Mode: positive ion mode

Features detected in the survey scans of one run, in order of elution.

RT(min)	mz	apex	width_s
17.45	713.617	3.2e1	5
17.45	480.446	3.0e1	3
17.45	516.449	2.0e1	2
17.45	521.485	2.9e1	14
17.45	619.440	2.8e1	2
17.46	663.652	5.6e1	6
17.46	157.084	4.7e1	4
17.46	712.657	4.7e1	7
17.46	506.463	4.2e1	12
17.46	750.501	3.3e1	3
17.46	744.722	3.1e1	4
17.46	519.461	2.9e1	6
17.46	570.470	2.5e1	5
17.47	759.380	6.0e1	4
17.47	605.578	5.9e1	5
17.47	561.511	4.4e1	6
17.47	822.584	3.7e1	4
17.47	509.476	3.4e1	4
17.47	754.699	1.9e1	5
17.48	615.520	6.4e1	3
17.48	510.490	5.8e1	6
17.48	788.435	5.4e1	4
17.48	535.494	4.2e1	6
17.49	551.520	6.2e1	14
17.49	748.440	5.7e1	4
17.49	905.517	5.2e1	4
17.49	698.627	3.9e1	7
17.49	758.731	2.6e1	4
17.49	772.753	2.2e1	5
17.49	507.450	2.2e1	7
17.50	623.616	6.7e1	9
17.50	697.637	3.1e1	4
17.50	514.521	2.5e1	7
17.50	719.715	2.3e1	4
17.50	748.769	2.2e1	4
17.50	737.657	1.4e1	6
17.50	661.630	5.6e1	10
17.50	686.649	5.4e1	8
17.50	537.505	4.5e1	4
17.50	422.339	2.5e1	4
17.51	631.588	6.8e1	6
17.51	508.477	5.7e1	11
17.51	677.663	5.2e1	7
17.51	663.456	3.7e1	4
17.51	960.546	3.4e1	4
17.51	498.495	3.4e1	5
17.52	619.576	6.8e1	5
17.52	555.554	4.3e1	7
17.52	494.465	3.9e1	8
17.52	500.501	2.6e1	4
17.52	143.066	1.5e1	3
17.53	581.571	6.8e1	5
17.53	567.554	6.1e1	10
17.53	716.682	4.9e1	3
17.53	583.582	4.9e1	3
17.53	549.504	4.8e1	18
17.53	671.613	3.9e1	5
17.53	717.707	2.8e1	4
17.53	695.487	2.6e1	3
17.54	522.495	6.6e1	14
17.54	706.708	5.1e1	12
17.54	539.522	4.5e1	3
17.54	558.477	4.5e1	6
17.54	682.614	4.3e1	5
17.54	525.507	4.2e1	6
17.54	718.719	3.1e1	4
17.54	129.985	2.9e1	9
17.54	385.289	2.3e1	4
17.54	962.579	2.0e1	7
17.54	493.441	1.8e1	5
17.54	407.327	1.8e1	3
17.54	853.442	1.4e1	6
17.55	672.634	6.8e1	12
17.55	565.544	6.6e1	7
17.55	586.514	5.7e1	9
17.55	629.563	5.3e1	8
17.55	573.502	4.5e1	10
17.55	626.657	3.9e1	7
17.55	482.463	3.2e1	16
17.55	571.473	2.7e1	4
17.55	500.512	2.2e1	6
17.55	751.530	2.1e1	5
17.55	583.462	1.7e1	4
17.56	647.612	5.9e1	6
17.56	530.473	2.9e1	6
17.56	664.441	2.2e1	7
17.56	487.363	2.1e1	5
17.56	513.511	2.0e1	9
17.56	486.487	2.0e1	5
17.56	688.661	6.7e1	13
17.56	603.542	6.5e1	7
17.56	569.566	4.9e1	5
17.56	631.573	4.7e1	4
17.56	698.653	4.7e1	9
17.56	659.612	4.6e1	5
17.56	657.597	4.5e1	5
17.56	542.562	3.4e1	5
17.56	518.458	3.3e1	7
17.56	653.681	3.0e1	4
17.56	443.331	2.8e1	4
17.56	509.476	2.2e1	2
17.57	675.643	4.8e1	3
17.57	673.624	4.7e1	8
17.57	615.548	4.5e1	6
17.57	499.502	2.3e1	4
17.57	338.346	2.1e1	5
17.57	313.240	1.6e1	6
17.58	619.587	5.7e1	5
17.58	511.497	3.7e1	4
17.58	687.655	3.5e1	6
17.58	523.494	3.2e1	6
17.58	527.525	2.3e1	5
17.58	722.568	2.2e1	6
17.59	625.630	4.0e1	3
17.60	665.677	4.9e1	4
17.60	584.594	4.4e1	6
17.60	102.127	3.2e1	6
17.60	909.765	1.5e1	5
17.61	607.586	6.3e1	4
17.61	524.504	5.7e1	3
17.61	393.284	1.9e1	8
17.61	413.267	5.4e1	17
17.61	326.877	2.1e1	10
17.61	990.768	1.7e1	4
17.62	635.615	6.7e1	19
17.62	644.606	6.7e1	4
17.62	1074.705	3.5e1	3
17.62	1013.809	3.2e1	4
17.62	401.932	3.1e1	12
17.62	708.510	3.1e1	5
17.63	1110.779	6.0e1	10
17.63	469.915	5.1e1	7
17.63	145.984	1.5e1	5
17.64	581.562	5.2e1	3
17.64	870.771	4.3e1	5
17.64	720.737	3.3e1	5
17.64	447.896	3.0e1	6
17.64	243.937	2.8e1	13
17.64	514.525	2.6e1	4
17.64	1043.786	2.3e1	5
17.64	905.739	2.1e1	5
17.64	871.748	1.8e1	4
17.65	686.653	4.9e1	4
17.65	802.777	4.8e1	12
17.65	510.503	4.6e1	4
17.65	1314.735	4.6e1	5
17.65	532.475	4.2e1	6
17.65	539.523	4.1e1	4
17.65	694.688	3.9e1	4
17.65	721.582	3.8e1	5
17.65	726.666	3.3e1	7
17.65	1006.751	3.0e1	8
17.65	787.827	3.0e1	6
17.65	945.818	2.9e1	6
17.65	719.853	2.9e1	7
17.65	533.487	2.7e1	7
17.65	143.064	2.0e1	8
17.65	466.435	1.6e1	4
17.65	1113.744	1.4e1	4
17.66	609.597	6.6e1	9
17.66	540.531	6.5e1	6
17.66	658.610	6.2e1	4
17.66	1178.756	5.9e1	8
17.66	670.621	4.8e1	5
17.66	1246.740	4.5e1	5
17.66	809.835	4.3e1	7
17.66	714.668	4.3e1	8
17.66	1382.709	2.7e1	5
17.66	504.448	2.7e1	21
17.66	530.838	2.6e1	6
17.66	991.773	2.4e1	4
17.66	1149.784	2.2e1	6
17.66	920.706	2.1e1	6
17.66	1217.758	1.9e1	4
17.67	623.610	6.3e1	4
17.67	1246.754	4.3e1	5
17.67	544.482	3.1e1	4
17.67	923.791	2.9e1	6
17.67	707.706	2.5e1	4
17.67	642.583	6.5e1	6
17.67	534.491	5.7e1	8
17.67	526.519	5.6e1	5
17.67	700.655	5.2e1	10
17.67	615.558	5.0e1	4
17.67	878.690	1.6e1	4
17.68	574.530	6.3e1	4
17.68	546.484	5.1e1	10
17.68	641.557	4.3e1	4
17.68	938.745	4.1e1	8
17.68	569.561	3.9e1	3
17.68	1013.828	2.3e1	7
17.68	731.699	2.3e1	6
17.68	793.588	2.2e1	5
17.68	977.758	1.2e1	5
17.69	565.543	6.3e1	7
17.69	666.677	5.7e1	3
17.69	649.631	5.7e1	16
17.69	686.638	5.7e1	2
17.69	597.595	4.1e1	3
17.69	556.574	3.9e1	4
17.69	545.478	3.3e1	10
17.69	699.631	3.1e1	2
17.69	583.869	2.7e1	10
17.69	529.433	2.5e1	5
17.70	560.498	5.6e1	7
17.70	685.629	3.8e1	3
17.70	627.569	3.7e1	5
17.70	809.848	3.1e1	7
17.70	500.505	2.6e1	5
17.70	651.847	2.5e1	5
17.70	515.886	2.1e1	6
17.70	742.485	1.5e1	3
17.71	406.327	3.9e1	7
17.71	671.617	3.6e1	5
17.71	533.479	3.6e1	6
17.71	625.524	2.7e1	7
17.71	452.417	1.3e1	3
17.72	546.495	5.2e1	5
17.72	677.669	4.6e1	5
17.72	569.576	4.5e1	6
17.72	698.652	4.4e1	3
17.72	669.596	4.2e1	9
17.72	545.467	3.5e1	6
17.72	511.492	3.2e1	5
17.72	605.895	3.8e1	15
17.72	572.503	3.8e1	4
17.72	242.919	2.2e1	8
17.72	493.439	2.0e1	5
17.73	688.659	6.1e1	7
17.73	684.625	4.9e1	14
17.73	712.664	4.7e1	9
17.73	573.499	4.1e1	9
17.73	583.575	4.1e1	3
17.73	129.988	3.1e1	11
17.73	528.537	2.9e1	4
17.73	945.800	2.6e1	6
17.73	754.705	2.1e1	5
17.74	551.520	5.6e1	5
17.74	661.621	5.1e1	6
17.74	561.505	4.5e1	4
17.74	541.548	4.1e1	5
17.74	492.444	3.1e1	8
17.74	870.766	2.9e1	4
17.74	497.481	2.2e1	4
17.74	923.816	2.0e1	5
17.74	479.437	1.9e1	5
17.74	637.507	1.7e1	5
17.74	991.803	1.7e1	6
17.74	894.817	1.2e1	4
17.75	672.631	6.8e1	9
17.75	522.490	6.6e1	6
17.75	603.549	6.1e1	7
17.75	563.518	5.7e1	3
17.75	656.593	5.7e1	10
17.75	512.500	5.6e1	4
17.75	539.517	5.6e1	5
17.75	586.531	5.4e1	4
17.75	732.718	4.7e1	4
17.75	720.709	4.4e1	4
17.75	496.481	4.2e1	9
17.75	701.672	3.6e1	9
17.75	495.454	2.5e1	6
17.76	686.644	6.5e1	4
17.76	600.538	6.0e1	6
17.76	629.569	6.0e1	7
17.76	597.601	5.3e1	4
17.76	570.583	4.6e1	7
17.76	498.493	4.2e1	6
17.76	535.483	4.1e1	5
17.76	694.501	3.6e1	6
17.76	531.457	3.0e1	4
17.76	1042.801	2.8e1	3
17.77	526.520	6.0e1	3
17.77	601.534	5.9e1	7
17.77	670.610	5.3e1	7
17.77	904.730	5.1e1	15
17.77	572.515	4.2e1	5
17.78	589.536	6.1e1	8
17.78	553.539	6.0e1	11
17.78	704.684	5.7e1	8
17.78	673.638	4.8e1	4
17.78	525.501	4.5e1	3
17.78	494.465	3.6e1	10
17.78	598.504	3.6e1	5
17.78	506.465	3.4e1	4
17.78	514.526	2.4e1	3
17.78	546.487	4.9e1	4
17.78	559.486	4.4e1	5
17.78	521.470	3.4e1	3
17.79	115.087	5.9e1	3
17.79	532.472	4.9e1	6
17.79	484.475	3.5e1	7
17.80	527.836	5.9e1	4
17.80	653.657	3.6e1	4
17.81	613.632	2.0e1	3
17.82	117.960	5.6e1	2
17.82	422.782	5.0e1	3
17.82	756.551	3.0e1	3
17.83	375.784	6.1e1	3
17.83	139.924	4.2e1	3
17.83	137.964	6.0e1	4
17.83	183.961	5.3e1	3
17.83	262.856	5.2e1	8
17.83	370.830	4.7e1	6
17.83	124.956	3.1e1	7
17.83	195.994	2.2e1	3
17.84	126.964	6.0e1	9
17.84	263.859	3.5e1	8
17.86	112.956	5.4e1	4
17.86	125.965	3.7e1	3
17.86	117.932	2.1e1	5
17.86	108.961	1.9e1	5
17.86	463.713	1.4e1	4
17.87	239.888	5.5e1	7
17.87	362.793	2.2e1	3
17.88	166.980	1.1e1	3
17.89	213.885	6.8e1	5
17.89	133.926	6.6e1	3
17.89	174.953	5.7e1	2
17.89	127.961	1.8e1	4
17.89	187.954	1.6e1	6
17.90	175.953	3.9e1	3
17.90	129.949	3.0e1	4
17.90	425.772	2.6e1	2
17.90	276.879	2.4e1	4
17.91	169.977	6.4e1	5
17.91	453.770	5.5e1	4
17.91	304.881	3.9e1	3
17.91	470.765	1.4e1	4
17.92	156.968	4.7e1	9
17.92	171.993	4.7e1	4
17.92	299.897	4.1e1	3
17.92	109.020	2.6e1	10
17.92	421.790	2.5e1	7
17.93	408.786	6.1e1	3
17.93	110.517	3.2e1	13
17.93	451.775	2.3e1	5
17.93	127.451	2.2e1	9
17.94	263.863	4.5e1	7
17.94	145.932	4.3e1	11
17.94	223.985	3.2e1	4
17.94	117.929	2.2e1	4
17.94	153.941	2.0e1	4
17.94	456.757	1.6e1	5
17.94	332.869	1.4e1	4
17.94	146.979	3.0e1	6
17.94	136.459	1.5e1	4
17.94	133.928	1.4e1	3
17.94	122.966	1.4e1	5
17.94	641.642	9.1e0	3
17.95	147.966	6.6e1	14
17.95	338.842	5.7e1	4
17.95	125.468	2.3e1	14
17.95	194.913	1.4e1	4
17.96	305.865	5.6e1	5
17.96	144.982	4.5e1	7
17.97	142.966	5.7e1	4
17.97	185.958	4.6e1	9
17.97	304.886	2.7e1	3
17.97	133.969	2.4e1	3
17.97	195.915	2.4e1	4
17.97	225.894	2.0e1	3
17.97	173.951	1.7e1	3
17.97	690.591	9.1e0	4
17.97	122.958	8.1e0	5
17.98	210.920	5.4e1	9
17.98	145.981	1.2e1	9
17.99	305.865	5.6e1	5
17.99	171.991	5.3e1	9
17.99	410.768	3.6e1	12
17.99	127.967	1.6e1	5
17.99	277.858	1.1e1	6
18.00	223.906	2.5e1	5
18.00	110.962	1.1e1	6
18.00	139.963	6.4e1	3
18.00	165.446	5.0e1	14
18.00	503.750	2.1e1	4
18.00	605.625	1.3e1	3
18.00	241.389	1.2e1	5
18.00	375.787	9.1e0	3
18.01	136.456	2.0e1	5
18.01	416.745	1.7e1	5
18.01	597.622	8.1e0	4
18.02	414.745	6.0e1	16
18.02	386.830	4.7e1	6
18.02	275.886	4.6e1	4
18.02	149.951	3.2e1	8
18.02	185.911	2.0e1	5
18.02	498.732	1.9e1	4
18.03	303.876	3.2e1	11
18.03	562.651	2.2e1	4
18.03	134.473	2.1e1	7
18.03	103.956	1.4e1	9
18.04	338.836	5.4e1	4
18.04	332.867	1.5e1	5
18.05	249.386	2.9e1	4
18.05	153.945	2.3e1	6
18.05	133.970	2.1e1	8
18.05	127.455	1.5e1	6
18.05	156.964	2.9e1	4
